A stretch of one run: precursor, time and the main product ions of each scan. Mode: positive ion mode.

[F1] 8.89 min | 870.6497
FAINT: 108.082,115.071,117.090,175.131,214.158,231.194,232.200,233.176,283.265,289.237,291.215,313.311,349.262,358.772,371.239,405.315,407.914,424.331,429.279,543.371,545.345,601.424,611.921,612.447,860.146,864.249,868.517 | MODERATE: 115.110,173.153 | INTENSE: 867.657,868.159,868.657

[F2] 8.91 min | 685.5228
FAINT: 117.088,117.133,125.132,139.073,175.948,233.183,251.176,341.262,355.072,356.805,357.771,387.262,444.296,463.350,493.394,563.420,611.927,616.073,619.883,659.748,679.522,681.827,681.991,682.402,682.902,683.403 | MODERATE: 115.071,157.121,612.429,654.397,677.502,682.974,683.174,683.494 | INTENSE: 611.424,685.515

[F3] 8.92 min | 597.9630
FAINT: 116.115,159.137,232.196,251.185,261.201,270.717,301.719,308.242,330.236,349.255,357.282,385.800 | MODERATE: 117.090,174.156,175.132,214.154,241.199,243.175,270.220,272.196,289.236,291.214,299.241,301.218,327.758,328.261,347.277,356.780,405.319 | INTENSE: 115.111,173.153,231.195,233.173,269.719,298.739

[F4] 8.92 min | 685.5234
FAINT: 107.962,115.073,115.111,133.085,213.032,215.168,273.200,293.702,329.762,371.239,457.671,467.239,468.887,487.320,517.381,582.388,635.488,636.100,677.442,677.497,679.481,681.498,682.548,682.995 | MODERATE: 157.123,291.217,611.428,611.921,612.426,612.912,676.998,682.823,683.512 | INTENSE: 685.516

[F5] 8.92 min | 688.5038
FAINT: 115.075,117.090,206.138,225.149,309.095,337.113,349.215,355.878,370.889,608.928,610.464,621.408,630.451,650.456,677.005,677.506,679.466,684.898,685.458,686.419 | MODERATE: 157.120,158.125,255.155,611.424,611.924,612.509 | INTENSE: 685.515,686.016,686.515,688.496

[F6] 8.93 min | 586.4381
FAINT: 115.077,159.137,174.158,176.135,199.171,234.178,280.178,289.232,292.223,298.739,309.226,347.273,426.316,443.843,483.354,581.092,582.409,583.456,584.784 | MODERATE: 115.111,117.090,349.261,407.301,474.341,523.384,584.449,584.933 | INTENSE: 173.152,175.132,231.193,233.173,291.217

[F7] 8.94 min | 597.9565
FAINT: 232.196,241.198,270.218,272.697,290.236,291.214,299.241,299.744,301.218,301.717,309.228,330.234,347.279,356.780,357.283,386.304,405.322,407.296,463.366 | MODERATE: 115.111,117.090,174.156,175.131,214.155,231.194,233.174,243.175,269.718,272.196,289.235,298.740,327.761 | INTENSE: 173.153,597.954

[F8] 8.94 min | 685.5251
FAINT: 99.079,142.131,175.137,253.212,283.265,290.718,290.749,294.264,295.254,298.735,302.220,387.297,445.302,524.408,600.762,612.413,622.430,631.415,681.956,682.535,682.668,683.544 | MODERATE: 157.120,233.174,611.426,611.922,677.003,677.502,682.836,682.976,683.491 | INTENSE: 685.516

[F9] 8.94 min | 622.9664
FAINT: 115.111,117.088,173.154,231.192,249.204,289.241,291.213,328.266,597.942,598.450,612.474,612.969,617.469,617.794,619.116,619.410,619.785,619.910,620.413,620.912,621.117,621.430 | MODERATE: 611.967 | INTENSE: 620.482,620.984,622.961

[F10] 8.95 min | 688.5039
FAINT: 133.087,171.103,173.119,209.210,232.199,233.175,274.207,284.018,290.721,293.705,395.373,435.829,471.348,494.370,609.433,611.927,612.513,613.514,648.753,677.497,680.016,680.472,684.481,685.002 | MODERATE: 157.121,206.136,676.996 | INTENSE: 685.515,686.016,686.513

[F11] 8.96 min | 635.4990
MODERATE: 137.099,159.139,173.104,175.135,175.956,231.192,241.194,261.209,269.725,299.251,307.747,356.794,411.356,596.491,610.451,616.422,621.096,626.802,627.983,630.441,632.109,633.164,633.745 | INTENSE: 117.088,173.153,199.130,413.377,597.956,626.969,627.476,629.454,633.445

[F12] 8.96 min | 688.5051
FAINT: 117.087,133.090,157.121,175.133,191.111,198.058,207.044,233.179,238.227,255.149,265.189,290.725,295.258,298.739,308.239,313.324,350.200,353.224,354.233,367.794,421.362,438.365,490.298,601.425,677.498,686.121,686.295,686.430 | MODERATE: 215.165,676.996 | INTENSE: 685.513,686.012,686.513

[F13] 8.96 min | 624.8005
MODERATE: 115.109,117.090,173.155,174.155,175.132,185.133,233.172,255.153,269.721,298.746,386.300,429.273,515.358,553.394,612.455,613.467,618.141,619.449,619.784,620.120,620.983,621.423,621.983,622.440 | INTENSE: 621.485,622.963,623.140,624.792

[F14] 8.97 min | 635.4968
MODERATE: 117.089,147.111,157.118,174.160,175.133,199.129,231.195,233.172,241.191,255.157,276.919,298.742,301.211,320.239,328.258,487.320,491.368,521.421,597.956,626.742,627.977,628.469,629.450,629.958,631.466,633.842 | INTENSE: 115.111,173.152,626.978,627.477

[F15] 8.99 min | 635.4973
FAINT: 115.110,117.091,173.153,174.156,175.130,231.193,233.173,241.199,269.730,272.199,307.745,327.759,357.280,405.319,407.296,414.826,627.479,627.980,628.473,629.456,629.951,630.454,633.449,633.502 | MODERATE: 626.974 | INTENSE: 635.490

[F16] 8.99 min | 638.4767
FAINT: 117.090,159.137,231.195,233.172,243.175,269.717,298.743,327.760,349.266,487.326,627.984,629.448,629.960 | MODERATE: 115.111,173.152,626.975,627.475 | INTENSE: 635.489,635.990,636.491,638.468

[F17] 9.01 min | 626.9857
MODERATE: 115.075,117.089,159.136,174.156,175.016,231.195,232.193,233.173,241.203,270.218,289.232,298.739,299.236,301.216,328.266,330.233,356.781,359.260,366.283,388.284,429.278,618.466,619.113,619.449,623.144,623.491,623.821,625.464 | INTENSE: 115.111,173.152,269.717,327.762,624.792,625.130,626.977

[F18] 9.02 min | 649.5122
FAINT: 115.108,117.094,118.095,173.153,227.210,233.179,309.095,330.199,337.105,338.105,357.339,371.303,406.314,406.935,445.269,447.933,480.095,609.773,628.706,637.438,637.958,638.022,640.938,640.993,642.132,642.419,643.720,644.029,645.950,646.128,647.452 | MODERATE: 646.453,646.958 | INTENSE: 649.505

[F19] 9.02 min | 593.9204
FAINT: 115.111,117.088,141.118,183.106,199.138,200.137,205.115,213.087,249.159,261.212,269.709,298.736,308.372,356.329,356.783,407.357,408.367,545.761,574.461,582.427,590.422,590.493,591.765,592.362 | MODERATE: 107.969,173.149,293.168,568.941 | INTENSE: 591.445,591.942,593.919

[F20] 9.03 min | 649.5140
MODERATE: 115.111,175.113,175.142,231.195,281.177,310.222,391.956,396.266,530.898,611.427,626.987,627.480,637.405,637.440,637.934,641.493,642.003,646.113,646.391,648.009 | INTENSE: 117.091,173.153,337.105,640.994,645.953,646.455,646.954,647.449,647.958

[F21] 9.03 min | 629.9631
FAINT: 232.197,241.200,261.201,272.699,299.741,328.261,347.276,356.782,359.249,388.778,405.317,429.281,618.462 | MODERATE: 117.089,174.156,175.132,185.133,214.153,233.173,243.174,269.717,270.222,272.199,289.237,298.739,299.237,327.760,330.237,627.112 | INTENSE: 115.110,173.153,231.195,626.973,627.475,627.979,629.956

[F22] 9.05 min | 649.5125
FAINT: 115.111,117.089,173.153,231.197,289.239,337.103,338.104,370.794,626.993,627.477,627.989,637.428,637.943,640.991,641.487,646.231,647.455,647.911,647.955 | MODERATE: 645.953,646.455,646.955 | INTENSE: 649.503

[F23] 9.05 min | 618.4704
FAINT: 189.160,279.114,290.230,292.217,319.247,321.247,337.899,362.909,413.992,474.853,613.052,615.933 | MODERATE: 116.113,157.121,232.194,234.180,289.239,291.215,309.222,347.276,349.251,349.277,407.303,465.343,466.339,483.349,581.425,616.926,618.464 | INTENSE: 115.110,117.090,159.136,173.154,175.130,231.194,233.171

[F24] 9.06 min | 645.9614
FAINT: 117.089,174.155,231.197,233.170,289.239,309.205,626.975,637.945,638.437,638.938,640.993,642.946,643.000,643.446,644.132 | MODERATE: 115.110,173.153,637.439,641.491,641.945,642.449 | INTENSE: 645.952

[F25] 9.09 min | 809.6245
FAINT: 97.103,115.075,117.060,157.119,174.141,175.129,263.099,289.158,297.270,454.246,566.521,725.152,792.773,793.507,801.095,806.739,807.881,808.124 | MODERATE: 115.111,117.090,173.153,640.450,640.944,641.444,806.692,807.545 | INTENSE: 233.175,809.618

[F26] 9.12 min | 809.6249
MODERATE: 101.094,115.073,117.054,157.124,166.129,174.154,186.123,231.202,283.262,290.722,327.756,329.250,366.161,429.282,482.315,638.987,641.004,657.503,690.927,701.371,725.909,801.098,802.102 | INTENSE: 115.110,117.090,173.153,233.172,640.441,640.949,641.454,801.607,807.589

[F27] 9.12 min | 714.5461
MODERATE: 115.079,165.090,184.883,233.176,264.266,272.199,275.173,301.225,354.934,417.227,542.297,637.968,640.443,641.448,641.499,684.998,706.016,706.530,708.809,711.510,711.574,711.993,712.206,712.859,712.991 | INTENSE: 157.120,640.945,712.500,714.537

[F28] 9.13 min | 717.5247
FAINT: 99.081,175.129,177.091,184.886,215.174,283.255,407.305,619.916,641.971,648.423,650.284,715.952 | MODERATE: 117.090,157.123,640.442,640.946,641.442,706.026,706.510 | INTENSE: 714.536,715.036,715.539,717.517

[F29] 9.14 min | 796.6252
FAINT: 109.102,115.075,115.111,141.113,149.061,163.111,166.129,173.152,175.132,180.145,229.204,235.168,255.156,262.206,285.206,364.891,381.944,404.297,405.309,415.815,423.840,461.845,523.344,523.485,640.945,641.434,641.945,648.840,669.913,793.526 | MODERATE: 174.157,233.176,298.733,640.439 | INTENSE: 227.200,228.202

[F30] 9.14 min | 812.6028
FAINT: 118.094,168.110,173.154,232.198,234.178,269.721,284.823,289.239,365.130,365.792,371.243,405.320,407.304,423.344,640.450,646.522,647.453,795.543,801.104,804.075,809.444 | MODERATE: 115.112,117.091,231.195,233.173 | INTENSE: 809.615,810.114,810.618,812.594

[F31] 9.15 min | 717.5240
FAINT: 157.119,170.088,173.151,174.157,186.077,219.791,302.241,365.134,368.279,607.458,640.440,640.945,641.439,652.146,677.944,706.028,706.514,706.566,706.984,714.863 | MODERATE: 159.138,177.089,714.482 | INTENSE: 714.536,715.037,715.535

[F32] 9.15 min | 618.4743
FAINT: 195.145,203.152,261.206,350.264,365.130,504.340 | MODERATE: 115.076,115.092,174.153,176.132,189.150,232.192,234.175,241.199,289.234,298.732,301.211,321.253,379.303,392.976,407.299,408.302,436.316,445.326,523.380,568.434,615.488,615.932,616.476 | INTENSE: 115.109,117.089,173.153,175.136,231.193,233.176,291.215

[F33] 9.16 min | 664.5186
FAINT: 111.117,123.941,135.100,175.140,215.150,231.193,270.218,321.197,439.173,466.355,500.877,522.703,567.311,657.000,658.474,658.967,659.130,660.933,661.520,662.232,662.513,662.838 | MODERATE: 115.111,117.088,173.152,227.195,255.230,656.009,656.502,662.162,662.470 | INTENSE: 664.510

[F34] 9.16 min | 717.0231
FAINT: 129.983,175.128,215.160,273.197,274.207,406.302,406.787,426.310,464.845,554.392,640.943,679.477,690.780,708.529,713.937,714.451 | MODERATE: 157.123,173.153,233.173 | INTENSE: 714.536,715.038,717.013

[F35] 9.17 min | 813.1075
FAINT: 115.111,117.091,145.123,175.134,231.194,233.178,371.232,503.349,810.479,811.505 | MODERATE: 173.153,811.117 | INTENSE: 809.614,810.116,810.618,813.095

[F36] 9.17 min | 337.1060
FAINT: 107.965,133.090,145.068,200.864,235.101,335.176 | INTENSE: 337.103

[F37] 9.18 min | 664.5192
FAINT: 115.110,117.091,159.134,176.129,199.164,231.195,233.172,261.212,269.714,301.222,310.306,327.759,372.242,385.961,485.349,595.653,626.987,656.000,656.990,658.465,658.746,658.978,661.477,661.837,662.170,662.494,662.560,662.831 | MODERATE: 173.154,656.495 | INTENSE: 664.510

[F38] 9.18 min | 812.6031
FAINT: 174.156,175.130,231.198,233.176,365.139,809.959 | MODERATE: 115.111,117.090,173.152 | INTENSE: 809.615,810.117,810.615,812.593

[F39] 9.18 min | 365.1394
FAINT: 105.030,129.984,141.111,158.961,239.149,243.093,312.773,363.294 | INTENSE: 365.135

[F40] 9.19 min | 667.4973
FAINT: 115.109,117.093,171.132,174.154,199.165,241.197,270.212,289.239,291.221,301.719,347.275,369.255,422.347,485.339,487.316,626.971,656.496,657.001,657.485,658.471,658.971,659.465,663.801,664.576,664.821 | MODERATE: 173.152,231.196,655.997 | INTENSE: 664.510,665.012,665.512,667.487

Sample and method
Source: Homo sapiens
Instrument: maXis
This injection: material: skin swab
Data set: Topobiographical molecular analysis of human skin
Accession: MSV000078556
